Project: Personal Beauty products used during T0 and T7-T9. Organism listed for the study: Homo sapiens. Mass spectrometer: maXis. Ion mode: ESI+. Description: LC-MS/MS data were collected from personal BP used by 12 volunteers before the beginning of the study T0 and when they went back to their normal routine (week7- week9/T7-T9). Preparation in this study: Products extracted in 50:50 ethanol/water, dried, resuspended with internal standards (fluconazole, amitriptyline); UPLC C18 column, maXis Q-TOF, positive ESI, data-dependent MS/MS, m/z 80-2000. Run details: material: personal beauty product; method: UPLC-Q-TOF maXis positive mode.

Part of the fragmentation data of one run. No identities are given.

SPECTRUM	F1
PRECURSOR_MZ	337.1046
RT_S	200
peak_mz    Abundance
143.184    23
151.100    18
157.112    28
189.125    9
203.030    12
213.986    11
222.008    17
236.041    16
239.041    27
261.050    17
269.047    9
271.148    21
276.057    26
277.112    22
279.014    12
285.044    22
288.312    13
301.137    23
311.014    26
316.104    9
325.687    17
335.162    22
337.105    100
//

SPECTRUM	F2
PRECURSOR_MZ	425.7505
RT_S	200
peak_mz    Abundance
105.030    55
133.092    46
134.087    49
136.933    40
177.112    100
178.998    33
188.105    49
189.046    38
195.115    45
210.113    57
232.124    45
240.108    48
241.040    41
253.173    41
254.139    55
260.828    31
283.177    32
294.922    42
295.202    33
303.020    35
305.152    53
318.938    45
327.210    33
329.140    36
349.194    38
362.215    38
362.832    37
372.794    32
373.701    33
384.231    64
393.971    63
395.223    44
406.246    42
417.244    74
417.746    54
//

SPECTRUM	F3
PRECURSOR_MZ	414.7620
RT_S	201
peak_mz    Abundance
89.061     100
108.047    43
131.075    56
133.082    49
144.080    23
147.076    39
157.082    41
175.097    52
177.116    46
188.102    57
194.998    39
206.141    31
210.142    50
221.144    40
229.053    38
232.136    10
243.121    47
243.161    51
251.008    34
258.905    52
262.120    33
264.013    61
298.723    42
311.054    47
317.073    28
332.195    38
339.100    52
344.979    17
379.131    34
388.278    28
413.260    58
//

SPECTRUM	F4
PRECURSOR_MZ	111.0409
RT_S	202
peak_mz    Abundance
76.008     30
88.003     38
91.953     59
94.858     15
96.013     65
99.016     100
//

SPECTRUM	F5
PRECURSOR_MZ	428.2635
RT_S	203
peak_mz    Abundance
89.059     30
124.076    40
133.087    100
134.092    32
155.097    24
177.111    61
196.994    27
201.015    28
221.134    36
228.077    8
230.144    42
235.787    11
243.149    28
247.083    8
249.103    32
253.031    17
253.968    32
255.100    33
272.888    24
276.830    29
277.095    30
295.998    24
301.075    7
309.903    30
351.710    4
366.994    15
428.258    32
//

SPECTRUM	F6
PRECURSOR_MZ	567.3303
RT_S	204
peak_mz    Abundance
82.943     37
89.060     71
125.033    54
149.025    62
158.088    52
167.008    39
170.988    40
181.081    51
184.077    56
209.068    52
227.129    59
292.999    50
310.015    46
313.205    39
316.214    45
318.938    55
343.250    51
346.913    52
382.716    68
403.091    54
421.990    37
455.257    55
459.285    46
461.063    43
464.257    40
465.024    60
507.882    37
508.958    42
509.196    47
523.807    51
533.644    49
542.294    39
547.536    100
550.025    39
552.270    63
556.332    50
//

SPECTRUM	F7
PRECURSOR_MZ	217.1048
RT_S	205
peak_mz    Abundance
106.043    37
147.056    55
157.017    51
165.097    63
176.951    40
182.113    49
200.790    39
206.089    57
215.119    38
217.105    100
//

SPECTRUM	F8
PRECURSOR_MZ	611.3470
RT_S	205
peak_mz    Abundance
89.059     43
133.084    49
155.065    35
181.946    36
195.120    45
221.132    39
251.086    54
251.124    33
265.157    47
266.168    52
283.177    36
303.972    47
313.163    37
316.210    53
332.093    34
358.125    39
360.201    36
365.160    38
381.034    42
393.206    35
415.230    39
419.226    67
437.229    41
451.901    33
479.248    54
489.865    39
553.981    46
562.303    50
569.268    34
600.335    75
600.823    37
601.369    37
608.807    34
609.343    100
//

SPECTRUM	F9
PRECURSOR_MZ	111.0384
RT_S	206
peak_mz    Abundance
79.018     21
87.003     87
96.019     30
98.020     34
99.012     100
100.030    50
108.123    14
//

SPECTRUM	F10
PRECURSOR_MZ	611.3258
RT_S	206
peak_mz    Abundance
89.057     22
90.060     28
113.063    29
133.081    21
157.084    26
177.104    24
217.106    28
234.988    22
272.153    25
283.174    24
287.182    27
296.155    40
305.148    22
306.153    32
314.375    26
335.100    39
349.268    26
387.014    22
399.213    21
426.248    37
437.248    28
443.112    39
473.530    35
479.240    30
497.214    25
498.900    24
518.094    27
578.828    30
579.038    29
589.340    24
600.334    40
600.834    43
601.837    32
608.335    34
608.842    28
611.322    100
//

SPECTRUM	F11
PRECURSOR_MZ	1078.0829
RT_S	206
peak_mz    Abundance
81.044     20
109.035    11
157.083    100
158.093    14
374.062    15
390.455    20
473.141    7
496.186    13
515.225    14
569.805    9
582.968    20
597.131    10
610.874    8
657.633    12
660.981    9
754.558    13
761.257    13
771.858    11
805.707    9
844.224    13
848.961    7
869.027    9
874.004    9
922.016    12
928.801    10
944.003    8
963.372    9
968.872    13
1020.487   12
1039.941   12
//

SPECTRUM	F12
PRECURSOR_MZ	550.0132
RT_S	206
peak_mz    Abundance
125.030    64
133.972    34
186.968    38
187.946    36
212.987    37
213.112    44
234.927    58
266.974    43
286.866    45
289.126    42
306.870    55
313.205    37
329.108    65
329.873    73
336.958    50
340.174    44
361.171    37
385.053    43
389.976    40
418.880    45
439.913    49
472.747    39
483.987    53
492.985    46
503.533    55
511.248    42
514.269    37
519.002    56
522.388    35
526.995    100
529.523    49
531.496    86
532.007    55
537.347    55
540.514    48
547.361    52
//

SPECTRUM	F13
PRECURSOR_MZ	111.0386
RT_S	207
peak_mz    Abundance
79.015     69
80.878     24
81.064     32
88.021     67
96.013     81
99.925     38
100.019    100
109.030    83
//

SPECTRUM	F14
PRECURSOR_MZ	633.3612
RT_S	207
peak_mz    Abundance
89.058     62
133.088    100
155.070    45
175.094    44
177.114    67
199.095    46
239.145    57
240.148    54
251.080    48
251.137    56
261.053    45
269.138    48
323.013    47
328.913    72
349.192    58
363.859    53
376.936    43
414.943    54
437.244    46
438.238    55
456.036    44
463.247    62
478.918    48
481.255    49
487.843    43
489.953    45
565.282    50
602.287    51
604.870    45
609.310    55
622.341    46
622.850    79
623.351    50
630.841    50
631.349    48
631.857    55
//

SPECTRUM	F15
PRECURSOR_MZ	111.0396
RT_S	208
peak_mz    Abundance
82.533     5
88.021     45
88.520     57
90.525     53
96.008     45
97.139     11
98.511     79
99.015     100
99.512     73
99.533     95
99.548     21
99.703     7
107.516    48
108.537    60
//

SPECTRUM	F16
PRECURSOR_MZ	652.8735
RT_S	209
peak_mz    Abundance
133.085    44
147.095    19
152.106    22
175.097    22
177.110    32
300.086    25
303.169    25
309.155    30
331.956    31
338.200    20
349.175    19
367.150    21
371.709    20
393.715    20
409.165    25
415.269    28
422.281    24
437.239    22
460.756    20
481.275    19
483.268    27
503.310    19
507.363    24
507.498    21
515.221    20
566.838    22
595.320    21
599.314    20
620.528    27
621.078    19
641.893    25
642.373    42
642.877    22
644.366    100
645.344    24
645.687    20
//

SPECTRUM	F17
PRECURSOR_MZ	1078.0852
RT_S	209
peak_mz    Abundance
93.904     18
157.047    28
157.084    100
159.061    18
159.084    6
263.100    21
437.918    12
502.093    15
530.036    20
538.929    10
563.072    11
572.922    11
590.311    20
590.349    7
596.956    6
635.844    15
664.887    15
679.095    15
710.826    13
717.663    18
717.732    8
723.368    13
738.124    17
744.728    13
754.067    12
761.992    6
790.197    17
828.872    14
834.508    15
861.361    14
883.575    18
917.139    16
925.956    10
969.856    13
1022.501   11
//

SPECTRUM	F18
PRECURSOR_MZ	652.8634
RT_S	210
peak_mz    Abundance
89.062     39
131.072    23
133.085    59
155.065    25
157.087    26
175.102    24
177.113    37
195.118    25
217.108    32
226.198    25
266.165    25
283.172    26
285.050    26
289.204    35
305.155    22
314.174    32
314.205    23
316.175    32
349.179    27
360.835    31
438.249    24
448.245    30
459.745    28
461.243    27
467.037    28
481.275    22
547.101    25
549.862    22
593.125    24
633.360    37
644.364    33
644.869    39
645.380    48
650.388    27
650.921    23
652.871    100
//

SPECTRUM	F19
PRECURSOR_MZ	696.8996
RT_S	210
peak_mz    Abundance
89.062     37
89.080     33
177.115    32
189.040    38
199.101    65
201.111    31
205.109    37
233.079    34
261.134    33
265.161    47
283.177    32
321.115    44
327.197    42
331.170    34
345.153    45
393.214    34
415.182    40
415.271    44
437.236    38
463.239    35
480.255    46
500.953    36
514.806    40
517.289    43
531.272    38
592.012    47
646.404    53
672.980    37
685.367    42
686.419    33
688.374    63
689.381    33
689.866    35
694.417    48
695.297    51
696.895    100
//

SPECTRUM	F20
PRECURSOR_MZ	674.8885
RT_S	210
peak_mz    Abundance
89.063     76
95.028     29
111.043    24
122.063    34
133.086    31
153.079    30
155.074    34
175.099    29
177.108    34
178.114    26
207.055    25
221.135    31
221.931    32
305.167    30
327.198    40
352.840    31
393.213    28
401.118    26
419.206    24
431.200    33
437.231    25
438.230    33
512.944    25
516.742    24
521.262    49
569.318    45
587.835    28
591.316    45
613.260    28
658.806    36
663.903    27
666.367    100
666.873    99
667.369    33
672.908    29
674.880    35
//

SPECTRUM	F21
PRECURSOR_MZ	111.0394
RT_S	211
peak_mz    Abundance
87.003     84
90.009     52
91.036     16
97.029     88
97.051     90
99.012     69
100.032    100
//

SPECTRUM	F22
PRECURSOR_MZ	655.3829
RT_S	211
peak_mz    Abundance
82.076     44
89.058     40
133.088    37
134.093    43
137.061    29
140.071    36
175.031    34
177.106    31
195.046    43
195.134    35
199.095    44
211.111    44
221.135    30
228.131    41
241.126    42
271.138    47
272.157    47
294.164    44
298.974    32
331.178    48
340.262    41
346.861    45
421.227    29
421.864    37
455.548    33
486.904    43
508.281    36
508.815    30
559.318    37
572.641    54
595.922    30
599.353    31
602.628    45
609.961    45
645.864    33
655.382    100
//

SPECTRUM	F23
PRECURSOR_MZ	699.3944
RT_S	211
peak_mz    Abundance
87.045     27
89.060     20
133.083    44
177.111    22
221.134    28
236.071    22
287.149    24
291.192    23
294.884    21
319.983    31
343.135    25
371.226    29
395.215    19
415.248    21
419.226    21
422.084    25
442.259    20
461.285    20
482.256    19
485.781    20
492.283    20
517.995    21
518.877    19
525.291    21
531.281    24
552.003    26
589.567    23
613.333    20
667.370    27
687.404    20
688.003    20
688.380    47
688.883    46
697.385    21
697.894    26
699.387    100
//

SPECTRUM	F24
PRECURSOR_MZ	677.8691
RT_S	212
peak_mz    Abundance
111.043    34
127.998    41
133.083    83
177.112    37
188.006    41
195.098    36
200.106    38
239.142    44
266.156    39
283.187    39
305.190    35
331.181    41
349.175    39
350.194    34
377.020    39
417.060    34
437.238    79
507.264    50
556.492    59
569.387    34
569.809    34
573.117    34
578.173    50
582.833    47
597.174    35
597.296    39
600.760    40
633.855    36
655.458    35
666.364    38
666.869    73
670.898    40
674.877    63
676.114    41
676.357    34
677.866    100
//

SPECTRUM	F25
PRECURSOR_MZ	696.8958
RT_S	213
peak_mz    Abundance
89.056     50
107.071    49
113.057    48
133.085    78
167.042    43
177.114    43
217.102    46
233.069    36
243.143    37
261.133    37
265.132    48
328.203    39
331.188    35
353.214    43
354.983    35
375.205    43
437.228    42
437.257    51
460.266    44
461.196    35
463.359    42
481.249    61
483.488    46
525.369    43
534.025    40
547.310    48
569.179    38
570.811    57
591.296    43
600.843    42
663.883    40
686.414    42
687.408    41
688.382    78
694.917    37
696.892    100
//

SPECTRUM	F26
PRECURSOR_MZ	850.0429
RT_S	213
peak_mz    Abundance
168.035    25
312.193    4
331.058    22
336.160    33
348.967    26
349.945    24
366.119    26
412.905    38
429.159    8
452.836    42
453.154    21
466.934    18
474.933    25
476.958    25
483.003    18
483.375    40
530.357    15
543.967    29
544.969    17
608.793    10
611.071    38
630.601    17
647.800    21
655.957    18
675.964    21
702.897    8
750.212    19
751.956    23
801.925    25
802.821    21
807.802    19
807.927    21
808.009    100
809.016    14
813.763    17
850.039    48
//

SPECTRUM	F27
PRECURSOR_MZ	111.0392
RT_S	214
peak_mz    Abundance
74.929     21
77.997     21
79.017     27
87.005     100
88.020     50
96.009     33
100.027    9
//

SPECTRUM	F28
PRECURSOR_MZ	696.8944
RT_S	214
peak_mz    Abundance
76.984     40
89.058     89
113.058    58
133.088    100
135.072    39
136.063    54
171.035    44
217.095    44
221.138    63
239.148    46
243.128    52
260.963    48
277.101    42
331.174    42
349.176    43
359.033    44
383.939    46
393.222    46
432.886    42
437.238    42
438.230    50
449.071    40
463.252    64
465.286    41
477.245    47
481.279    57
526.322    43
598.507    41
603.336    65
661.355    42
679.339    41
680.007    43
680.505    51
685.890    61
686.409    40
688.397    72
//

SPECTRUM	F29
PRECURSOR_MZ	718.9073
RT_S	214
peak_mz    Abundance
89.058     73
133.088    78
134.085    68
155.073    70
199.092    73
207.130    97
221.135    83
233.069    62
239.148    71
261.140    83
270.902    64
276.989    100
277.092    75
287.150    71
305.156    71
360.205    61
393.198    69
414.150    70
416.845    61
461.042    73
472.307    84
474.084    58
477.540    68
481.249    58
510.925    74
522.339    68
584.568    69
592.138    60
613.355    68
648.175    66
653.323    87
669.324    60
700.428    84
707.919    68
710.394    61
711.405    61
//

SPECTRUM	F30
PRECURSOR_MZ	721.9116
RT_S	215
peak_mz    Abundance
89.058     43
91.061     29
133.084    75
134.092    40
158.959    32
177.112    35
190.050    32
199.098    45
207.144    28
219.023    29
251.074    38
261.130    34
263.974    32
391.202    29
396.228    30
414.166    37
419.011    33
448.258    31
480.878    34
481.252    34
491.230    36
505.015    29
534.807    32
635.328    31
666.837    48
710.386    45
710.902    33
710.958    36
711.382    38
714.557    32
718.378    36
718.894    100
719.365    51
719.414    36
719.470    29
719.897    57
//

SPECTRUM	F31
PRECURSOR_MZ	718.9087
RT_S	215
peak_mz    Abundance
89.059     39
95.048     55
133.085    100
144.073    55
173.085    44
177.107    44
188.096    55
233.067    35
259.084    35
263.148    47
270.131    50
305.158    34
313.139    44
349.179    35
353.221    35
361.353    48
371.238    47
375.212    48
404.229    33
435.758    38
479.271    36
481.275    41
526.290    43
529.345    35
573.631    32
576.320    35
583.895    41
609.302    44
625.281    32
710.412    40
710.906    38
711.407    58
716.423    39
716.913    40
716.952    78
718.901    50
//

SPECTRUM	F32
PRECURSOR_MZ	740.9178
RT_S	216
peak_mz    Abundance
89.058     82
133.088    82
175.094    52
177.107    48
192.128    63
215.084    47
263.158    53
305.156    60
332.181    49
349.177    59
389.129    80
393.198    49
419.233    52
420.245    47
438.230    46
477.227    50
479.275    60
481.262    93
493.308    54
529.117    76
558.327    54
574.179    50
590.369    60
600.045    54
613.345    87
678.484    48
710.905    48
718.389    50
729.950    78
730.421    48
731.453    67
732.409    47
732.448    63
732.902    100
733.390    66
740.924    96
//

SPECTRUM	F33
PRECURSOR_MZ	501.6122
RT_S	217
peak_mz    Abundance
87.054     48
90.066     41
129.050    58
131.072    72
133.086    100
135.090    48
140.959    41
155.071    70
159.072    40
177.120    38
178.122    43
188.098    45
199.091    40
212.935    50
217.001    43
254.139    49
283.097    45
284.836    56
288.126    51
305.176    41
349.175    52
359.130    45
365.199    53
381.162    59
388.133    44
395.247    40
438.238    40
439.179    47
473.941    45
475.219    50
481.288    45
481.859    37
493.771    46
496.602    63
//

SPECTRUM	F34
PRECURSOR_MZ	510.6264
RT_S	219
peak_mz    Abundance
89.057     57
95.048     27
133.083    100
151.095    33
155.068    30
155.102    30
160.998    35
173.066    35
177.112    43
195.131    31
199.089    30
225.093    35
233.066    31
236.074    39
239.152    37
256.053    32
274.138    40
284.185    32
294.171    32
295.960    34
313.170    30
320.086    32
327.194    39
335.031    28
363.157    27
363.775    43
375.201    34
392.209    34
393.202    29
427.275    34
448.232    35
469.175    33
478.174    52
489.244    38
502.788    32
503.613    48
//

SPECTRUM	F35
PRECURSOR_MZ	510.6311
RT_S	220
peak_mz    Abundance
89.058     83
113.059    41
133.086    37
139.075    46
157.082    31
171.071    52
177.115    100
178.127    32
195.120    44
199.134    61
217.100    39
280.907    46
297.183    48
307.222    40
309.155    39
313.160    31
314.202    31
314.826    31
317.948    48
327.207    39
342.933    34
349.179    76
367.295    31
372.241    31
375.215    65
395.207    38
410.005    33
415.251    64
416.824    39
423.196    46
425.243    40
453.204    42
453.949    31
481.256    39
504.305    32
508.281    40
//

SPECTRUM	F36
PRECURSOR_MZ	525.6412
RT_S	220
peak_mz    Abundance
87.047     63
88.044     32
89.059     48
109.066    31
133.087    100
157.077    36
177.112    47
217.109    40
231.046    38
240.151    42
262.111    51
266.172    46
281.127    37
293.163    56
298.170    52
307.176    38
321.934    41
327.922    42
332.195    48
347.165    30
393.208    52
394.804    38
407.136    56
416.897    40
425.301    36
430.701    35
432.047    35
432.286    37
437.240    45
454.966    40
459.283    29
466.930    35
479.262    35
481.262    34
510.264    40
510.970    40
//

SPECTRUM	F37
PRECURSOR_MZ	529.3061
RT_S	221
peak_mz    Abundance
100.052    28
133.086    100
134.087    25
144.078    30
150.915    26
170.856    42
179.997    30
195.121    28
205.901    23
208.106    25
233.082    23
238.095    31
239.102    25
247.099    27
263.087    21
305.162    23
309.159    30
316.684    22
318.048    31
344.946    22
345.973    28
349.181    42
350.953    23
370.885    48
377.194    22
379.875    23
393.204    25
404.233    37
425.215    35
426.212    34
437.240    26
438.251    23
499.237    21
517.005    35
519.004    32
525.296    52
//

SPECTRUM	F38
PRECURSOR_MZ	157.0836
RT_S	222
peak_mz    Abundance
77.986     4
81.073     7
95.971     9
110.102    9
121.011    9
121.068    9
125.000    11
126.028    11
126.053    11
133.972    9
141.096    8
147.051    17
157.084    100
//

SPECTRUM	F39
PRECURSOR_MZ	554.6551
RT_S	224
peak_mz    Abundance
89.061     51
117.091    54
133.085    100
134.087    42
157.084    46
163.076    40
173.074    40
177.111    42
188.003    31
189.043    42
210.119    49
218.115    49
225.007    33
265.148    40
273.076    39
275.116    32
284.182    38
287.149    45
298.167    30
308.869    30
311.014    33
316.921    30
341.065    30
349.184    33
351.192    48
375.197    38
382.226    53
421.081    46
421.227    41
488.080    45
503.292    43
531.497    43
532.011    39
541.494    40
542.526    38
545.995    43
//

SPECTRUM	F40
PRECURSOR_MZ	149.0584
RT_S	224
peak_mz    Abundance
87.024     44
88.017     42
98.964     26
105.036    46
114.042    31
116.029    100
125.037    48
131.009    40
131.934    51
131.998    34
149.059    42
//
